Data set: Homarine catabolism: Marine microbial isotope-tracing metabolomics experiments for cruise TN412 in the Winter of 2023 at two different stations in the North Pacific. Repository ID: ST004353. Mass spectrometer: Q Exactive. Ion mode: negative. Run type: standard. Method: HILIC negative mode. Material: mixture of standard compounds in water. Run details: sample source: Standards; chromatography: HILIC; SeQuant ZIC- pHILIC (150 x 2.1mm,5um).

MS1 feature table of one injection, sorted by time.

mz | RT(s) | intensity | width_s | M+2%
76.987 | 378 | 3.9e5 | 8 | -
98.035 | 378 | 2.1e5 | 14 | -
94.004 | 378 | 1.1e5 | 16 | -
85.040 | 378 | 1.0e5 | 16 | -
110.024 | 378 | 1.0e5 | 8 | -
66.017 | 378 | 9.0e4 | 25 | -
96.044 | 378 | 8.3e4 | 23 | -
99.055 | 378 | 7.6e4 | 14 | -
154.087 | 378 | 7.2e4 | 47 | -
114.935 | 378 | 6.4e4 | 13 | -
135.019 | 378 | 6.4e4 | 28 | -
116.034 | 378 | 6.1e4 | 28 | -
123.030 | 378 | 5.5e4 | 14 | -
150.016 | 378 | 5.4e4 | 39 | -
160.087 | 379 | 4.9e4 | 23 | -
147.075 | 379 | 4.5e4 | 6 | -
121.028 | 381 | 8.1e4 | 13 | -
347.886 | 381 | 5.3e4 | 9 | -
63.999 | 382 | 8.9e4 | 53 | -
138.019 | 383 | 8.5e4 | 33 | -
140.965 | 383 | 5.0e4 | 24 | -
61.004 | 384 | 8.6e4 | 22 | -
92.026 | 384 | 5.6e4 | 7 | -
215.009 | 384 | 5.2e4 | 26 | -
199.170 | 384 | 4.8e4 | 6 | -
212.018 | 385 | 6.0e4 | 69 | -
61.037 | 385 | 5.4e4 | 6 | -
336.328 | 386 | 8.0e4 | 16 | -
312.011 | 386 | 5.5e4 | 14 | -
129.091 | 387 | 7.1e4 | 73 | -
151.039 | 387 | 5.6e4 | 57 | -
68.024 | 387 | 5.3e4 | 10 | -
237.124 | 388 | 2.9e5 | 181 | -
84.027 | 388 | 1.4e5 | 25 | -
184.007 | 388 | 6.0e4 | 23 | -
185.083 | 388 | 5.0e5 | 4 | -
116.024 | 388 | 4.9e5 | 9 | -
149.046 | 388 | 4.9e5 | 5 | -
213.089 | 388 | 4.8e5 | 4 | -
89.013 | 388 | 4.7e5 | 5 | -
187.062 | 388 | 4.5e5 | 7 | -
121.040 | 388 | 4.5e5 | 9 | -
161.046 | 388 | 4.4e5 | 5 | -
93.008 | 388 | 4.4e5 | 10 | -
160.051 | 388 | 4.1e5 | 5 | -
97.040 | 388 | 4.0e5 | 8 | -
190.073 | 388 | 4.0e5 | 5 | -
174.078 | 388 | 3.9e5 | 4 | -
158.046 | 388 | 3.8e5 | 4 | -
119.024 | 388 | 3.8e5 | 5 | -
160.062 | 388 | 3.7e5 | 5 | -
146.035 | 388 | 3.7e5 | 5 | -
162.078 | 388 | 3.5e5 | 24 | -
184.062 | 388 | 3.5e5 | 8 | -
201.078 | 388 | 3.5e5 | 4 | -
210.078 | 388 | 3.5e5 | 4 | -
216.089 | 388 | 3.4e5 | 5 | -
108.019 | 388 | 3.4e5 | 25 | -
174.067 | 388 | 3.4e5 | 4 | -
223.074 | 388 | 3.3e5 | 5 | -
156.056 | 388 | 3.1e5 | 5 | -
173.046 | 388 | 3.1e5 | 5 | -
196.062 | 388 | 3.0e5 | 4 | -
204.089 | 388 | 2.9e5 | 5 | -
237.089 | 388 | 2.8e5 | 4 | -
203.093 | 388 | 2.8e5 | 5 | -
158.072 | 388 | 2.8e5 | 6 | -
211.074 | 388 | 2.7e5 | 4 | -
188.094 | 388 | 2.7e5 | 4 | -
239.105 | 388 | 2.7e5 | 4 | -
191.093 | 388 | 2.6e5 | 5 | -
230.105 | 388 | 2.6e5 | 4 | -
228.089 | 388 | 2.6e5 | 5 | -
135.030 | 388 | 2.6e5 | 5 | -
123.067 | 388 | 2.6e5 | 5 | -
199.073 | 388 | 2.6e5 | 5 | -
183.067 | 388 | 2.6e5 | 8 | -
201.089 | 388 | 2.5e5 | 4 | -
178.062 | 388 | 2.5e5 | 4 | -
255.100 | 388 | 2.5e5 | 4 | -
104.024 | 388 | 2.5e5 | 5 | -
243.100 | 388 | 2.4e5 | 4 | -
125.035 | 388 | 2.4e5 | 26 | -
143.035 | 388 | 2.4e5 | 4 | -
242.105 | 388 | 2.3e5 | 5 | -
252.101 | 388 | 2.3e5 | 6 | -
117.020 | 388 | 2.3e5 | 4 | -
164.046 | 388 | 2.3e5 | 5 | -
241.084 | 388 | 2.3e5 | 5 | -
165.077 | 388 | 2.3e5 | 13 | -
218.105 | 388 | 2.2e5 | 4 | -
188.057 | 388 | 2.2e5 | 5 | -
151.062 | 388 | 2.2e5 | 6 | -
142.040 | 388 | 2.2e5 | 8 | -
192.089 | 388 | 2.1e5 | 5 | -
94.029 | 388 | 2.1e5 | 7 | -
179.057 | 388 | 2.1e5 | 5 | -
152.046 | 388 | 2.0e5 | 5 | -
112.040 | 388 | 2.0e5 | 4 | -
214.109 | 388 | 2.0e5 | 5 | -
119.048 | 388 | 2.0e5 | 4 | -
178.073 | 388 | 2.0e5 | 4 | -
229.084 | 388 | 2.0e5 | 4 | -
176.082 | 388 | 2.0e5 | 6 | -
166.062 | 388 | 2.0e5 | 5 | -
257.116 | 388 | 1.9e5 | 5 | -
115.029 | 388 | 1.9e5 | 8 | -
122.071 | 388 | 1.9e5 | 22 | -
176.093 | 388 | 1.8e5 | 4 | -
149.082 | 388 | 1.8e5 | 5 | -
95.060 | 388 | 1.8e5 | 10 | -
200.057 | 388 | 1.8e5 | 6 | -
117.045 | 388 | 1.8e5 | 8 | -
187.073 | 388 | 1.8e5 | 4 | -
191.057 | 388 | 1.7e5 | 4 | -
155.035 | 388 | 1.7e5 | 4 | -
182.047 | 388 | 1.7e5 | 5 | -
251.105 | 388 | 1.7e5 | 6 | -
199.062 | 388 | 1.7e5 | 4 | -
227.105 | 388 | 1.7e5 | 4 | -
205.073 | 388 | 1.6e5 | 4 | -
139.050 | 388 | 1.6e5 | 5 | -
231.100 | 388 | 1.6e5 | 5 | -
137.046 | 388 | 1.6e5 | 5 | -
197.083 | 388 | 1.5e5 | 5 | -
146.046 | 388 | 1.5e5 | 5 | -
176.057 | 388 | 1.5e5 | 9 | -
158.035 | 388 | 1.4e5 | 5 | -
172.051 | 388 | 1.4e5 | 7 | -
151.051 | 388 | 1.4e5 | 5 | -
123.019 | 388 | 1.4e5 | 7 | -
217.084 | 388 | 1.4e5 | 4 | -
224.094 | 388 | 1.3e5 | 4 | -
139.062 | 388 | 1.3e5 | 5 | -
226.074 | 388 | 1.3e5 | 5 | -
140.046 | 388 | 1.3e5 | 13 | -
193.073 | 388 | 1.3e5 | 5 | -
187.098 | 388 | 1.2e5 | 7 | -
170.046 | 388 | 1.2e5 | 10 | -
189.089 | 388 | 1.2e5 | 5 | -
93.045 | 388 | 1.2e5 | 24 | -
179.093 | 388 | 1.1e5 | 7 | -
195.067 | 388 | 1.1e5 | 7 | -
110.071 | 388 | 1.1e5 | 4 | -
125.071 | 388 | 1.1e5 | 5 | -
226.110 | 388 | 1.1e5 | 4 | -
108.032 | 388 | 1.1e5 | 4 | -
203.057 | 388 | 1.0e5 | 4 | -
141.066 | 388 | 1.0e5 | 7 | -
129.045 | 388 | 1.0e5 | 5 | -
176.046 | 388 | 1.0e5 | 7 | -
154.061 | 388 | 1.0e5 | 10 | -
149.054 | 388 | 9.6e4 | 4 | -
149.035 | 388 | 9.4e4 | 5 | -
93.019 | 388 | 9.4e4 | 10 | -
232.084 | 388 | 8.8e4 | 19 | -
80.024 | 388 | 8.8e4 | 5 | -
188.082 | 388 | 8.7e4 | 5 | -
72.008 | 388 | 8.6e4 | 36 | -
164.057 | 388 | 8.5e4 | 24 | -
170.072 | 388 | 8.4e4 | 9 | -
215.094 | 388 | 8.3e4 | 15 | -
180.077 | 388 | 8.2e4 | 12 | -
207.088 | 388 | 8.2e4 | 17 | -
215.069 | 388 | 7.6e4 | 5 | -
126.066 | 388 | 7.5e4 | 22 | -
97.051 | 388 | 7.0e4 | 7 | -
97.003 | 388 | 6.8e4 | 14 | -
199.098 | 388 | 6.7e4 | 5 | -
126.030 | 388 | 6.6e4 | 37 | -
168.077 | 388 | 6.1e4 | 5 | -
220.084 | 388 | 5.9e4 | 7 | -
100.003 | 388 | 5.7e4 | 17 | -
83.032 | 388 | 5.2e4 | 7 | -
61.017 | 389 | 4.0e5 | 5 | -
226.941 | 389 | 4.4e4 | 15 | -
162.030 | 391 | 4.9e4 | 34 | -
283.637 | 391 | 4.4e4 | 30 | -
238.128 | 392 | 5.5e4 | 12 | -
61.036 | 393 | 8.1e4 | 16 | -
89.023 | 393 | 5.5e4 | 8 | -
145.983 | 393 | 4.7e4 | 13 | -
143.070 | 394 | 7.2e4 | 14 | -
293.177 | 394 | 4.5e4 | 17 | -
211.278 | 395 | 4.7e4 | 15 | -
61.027 | 396 | 7.8e4 | 30 | -
117.055 | 397 | 1.3e5 | 27 | -
96.959 | 397 | 5.1e4 | 12 | -
212.132 | 398 | 4.8e4 | 26 | -
146.965 | 401 | 7.3e4 | 5 | -
89.023 | 401 | 5.0e4 | 6 | -
61.027 | 402 | 8.3e4 | 14 | -
211.912 | 402 | 6.8e4 | 25 | -
129.055 | 402 | 5.8e4 | 24 | -
99.008 | 403 | 5.8e4 | 33 | -
68.024 | 403 | 5.4e4 | 15 | -
88.987 | 404 | 5.1e4 | 26 | -
72.992 | 405 | 6.0e4 | 5 | -
189.089 | 405 | 5.8e4 | 8 | -
160.070 | 405 | 5.5e4 | 15 | -
